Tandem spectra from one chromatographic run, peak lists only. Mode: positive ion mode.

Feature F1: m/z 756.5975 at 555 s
major: 403.2779 | moderate: 379.2769,404.2810 | minor: 210.1253,219.1338,303.2614,343.2561,359.2237,373.2348,376.3152,377.2345,377.3171,380.2799,388.2689,388.7725,400.2728,400.7720,401.2342

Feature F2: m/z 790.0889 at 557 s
major: 184.0719,303.2654,404.2821,405.2849,437.2148 | moderate: 263.2335,285.2567,304.2694,321.2749,335.1862,375.1957,378.2041,395.2025,403.2769,406.2885,409.2602,438.2202,439.2139

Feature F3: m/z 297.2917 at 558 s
major: 93.0658,107.0831,109.0987,111.0782,121.0987,135.1156,149.1320,177.1615 | moderate: 81.0683,91.0506,95.0837,97.0620,97.0984,123.1136,163.1454,191.1788,247.2378,265.2503

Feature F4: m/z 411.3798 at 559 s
major: 95.0832,107.0842,109.0987,119.0834,121.0997,123.1146,133.0996,135.1145,147.1153,149.1315,161.1297,175.1461,187.1461,189.1618,191.1775,201.1625,203.1772,215.1780

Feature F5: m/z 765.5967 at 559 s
major: 403.2793 | moderate: 404.2814 | minor: 123.0788,155.0643,184.0727,335.1744,343.2548,344.2563,355.2675,359.2193,383.1645,385.1818,385.2686,388.3022,405.2869,705.5295,706.5391,746.5678

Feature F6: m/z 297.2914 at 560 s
major: 93.0684,95.0833,97.0631,107.0838,109.0994,121.0995,135.1150,149.1305 | moderate: 81.0691,91.0530,97.0993,111.0792,125.0943,139.1103,163.1455,177.1611,191.1778,247.2389

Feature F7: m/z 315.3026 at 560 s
major: 93.0696,95.0834,107.0835,121.0989,135.1140,149.1304,247.2408 | moderate: 97.0630,97.1014,109.0980,111.0789,111.1134,125.0941,139.1108,163.1471,177.1619,191.1788,265.2533

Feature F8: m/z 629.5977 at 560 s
major: 247.2402,265.2506,297.2762 | moderate: 135.1146,149.1305,163.1464,248.2434,266.2539,298.2803 | minor: 109.0990,111.1150,121.0996,139.1101,153.1258,167.1404,177.1628,181.1566,191.1772

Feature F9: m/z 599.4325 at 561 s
major: 303.2653,321.2758,437.2140 | moderate: 181.0498,183.0298,187.0247,199.0243,213.0404,283.0450,304.2696,322.2792,335.1845,349.1990,374.1982,375.1939,395.2065,438.2213,439.2130

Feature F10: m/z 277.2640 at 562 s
major: 95.0474 | moderate: 105.0697,109.0642 | minor: 81.0708,91.0554,95.0828,96.0511,119.0836,123.0756,133.0985,147.1163,201.0467

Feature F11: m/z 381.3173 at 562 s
major: 95.0841,109.0994,119.0836,121.0996,131.0842,135.1147,145.0989,159.1159,285.2551 | moderate: 91.0528,93.0674,105.0686,107.0832,113.0572,133.1001,173.1301,303.2653,321.2762

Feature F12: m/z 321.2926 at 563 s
major: 91.0529,93.0677,95.0839,107.0839,109.0998 | moderate: 81.0674,95.0484,105.0681,113.0574,117.0680,119.0837,121.0977,131.0842,133.0990,135.1163,145.1014,147.1166,159.1157

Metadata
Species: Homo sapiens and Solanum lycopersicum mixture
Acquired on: maXis
This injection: extract: 70/30 methanol/water, SPE Oasis HLB; material: mixture of human serum (NIST SRM 1950), human fecal extracts and tomato seedling extract; serum percent: 25
Project: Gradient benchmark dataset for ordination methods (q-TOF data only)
